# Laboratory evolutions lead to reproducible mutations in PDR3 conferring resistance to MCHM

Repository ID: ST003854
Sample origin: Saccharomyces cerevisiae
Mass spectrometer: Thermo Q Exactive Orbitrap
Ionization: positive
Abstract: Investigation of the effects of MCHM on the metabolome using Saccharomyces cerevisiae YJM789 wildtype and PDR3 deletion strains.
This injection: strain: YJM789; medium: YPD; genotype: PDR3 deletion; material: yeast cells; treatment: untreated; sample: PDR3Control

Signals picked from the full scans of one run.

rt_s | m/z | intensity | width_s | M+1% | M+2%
265 | 289.164 | 5.1e4 | 10 | - | -
265 | 376.358 | 5.0e4 | 5 | - | -
266 | 193.145 | 7.4e4 | 20 | - | -
266 | 155.093 | 6.8e4 | 13 | - | -
266 | 137.082 | 5.2e4 | 17 | - | -
266 | 158.093 | 4.5e4 | 6 | - | -
267 | 228.196 | 7.0e4 | 59 | - | -
267 | 480.280 | 5.6e4 | 14 | - | -
267 | 506.296 | 5.3e4 | 8 | - | -
268 | 113.084 | 7.1e4 | 25 | - | -
268 | 140.144 | 6.5e4 | 27 | - | -
268 | 140.082 | 6.4e4 | 12 | - | -
268 | 127.051 | 5.5e4 | 9 | - | -
269 | 409.184 | 7.1e4 | 29 | - | -
269 | 297.242 | 5.7e4 | 6 | - | -
270 | 421.263 | 5.4e4 | 4 | - | -
271 | 61.049 | 1.6e5 | 14 | - | -
271 | 214.130 | 5.0e4 | 6 | - | -
271 | 59.050 | 4.6e4 | 6 | - | -
272 | 119.061 | 6.4e4 | 14 | - | -
272 | 595.361 | 5.9e4 | 11 | - | -
272 | 318.228 | 5.9e4 | 10 | - | -
272 | 344.243 | 5.5e4 | 22 | - | -
273 | 404.228 | 6.7e4 | 24 | - | -
273 | 130.065 | 6.4e4 | 10 | - | -
273 | 384.347 | 7.0e4 | 27 | - | -
273 | 131.101 | 6.3e4 | 11 | - | -
274 | 122.082 | 6.0e4 | 19 | - | -
274 | 237.170 | 5.7e4 | 10 | - | -
275 | 340.197 | 6.4e4 | 37 | - | -
276 | 117.066 | 5.8e4 | 15 | - | -
277 | 195.138 | 6.0e4 | 10 | - | -
277 | 142.123 | 5.9e4 | 11 | - | -
277 | 291.253 | 5.4e4 | 6 | - | -
277 | 75.056 | 5.4e4 | 5 | - | -
277 | 338.218 | 5.3e4 | 6 | - | -
277 | 358.223 | 6.3e4 | 9 | - | -
277 | 315.179 | 5.3e4 | 9 | - | -
277 | 408.296 | 5.1e4 | 14 | - | -
278 | 121.102 | 5.6e4 | 6 | - | -
278 | 314.196 | 5.1e4 | 8 | - | -
279 | 139.112 | 5.5e4 | 10 | - | -
279 | 506.296 | 5.3e4 | 6 | - | -
280 | 734.467 | 5.5e4 | 10 | - | -
280 | 226.180 | 5.2e4 | 3 | - | -
281 | 520.312 | 5.3e4 | 5 | - | -
281 | 408.332 | 7.3e4 | 21 | - | -
282 | 385.272 | 6.6e4 | 6 | - | -
282 | 376.358 | 6.4e4 | 10 | - | -
282 | 155.093 | 6.0e4 | 11 | - | -
283 | 83.064 | 2.2e5 | 12 | - | -
284 | 393.377 | 6.9e4 | 17 | - | -
284 | 454.301 | 6.7e4 | 21 | - | -
285 | 400.218 | 5.6e4 | 5 | - | -
285 | 121.102 | 5.3e4 | 4 | - | -
286 | 119.086 | 6.7e4 | 23 | - | -
286 | 244.227 | 6.6e4 | 14 | - | -
286 | 404.337 | 5.9e4 | 10 | - | -
286 | 490.302 | 5.8e4 | 4 | - | -
286 | 57.070 | 5.7e4 | 9 | - | -
286 | 195.138 | 5.7e4 | 4 | - | -
286 | 480.281 | 5.6e4 | 6 | - | -
287 | 364.305 | 7.8e4 | 53 | - | -
287 | 113.084 | 6.9e4 | 10 | - | -
287 | 366.249 | 6.6e4 | 15 | - | -
287 | 520.313 | 6.0e4 | 6 | - | -
287 | 372.223 | 5.5e4 | 7 | - | -
288 | 102.125 | 1.2e5 | 17 | - | -
288 | 89.060 | 5.8e4 | 20 | - | -
289 | 314.269 | 5.8e4 | 5 | - | -
289 | 289.238 | 5.8e4 | 9 | - | -
289 | 469.393 | 5.6e4 | 6 | - | -
290 | 123.092 | 6.0e4 | 4 | - | -
290 | 159.124 | 5.4e4 | 6 | - | -
291 | 522.328 | 6.7e4 | 8 | - | -
292 | 409.184 | 5.9e4 | 6 | - | -
293 | 321.131 | 6.1e4 | 15 | - | -
293 | 492.280 | 6.7e4 | 26 | - | -
293 | 169.170 | 6.2e4 | 7 | - | -
294 | 424.254 | 5.5e4 | 5 | - | -
297 | 158.118 | 5.9e4 | 8 | - | -
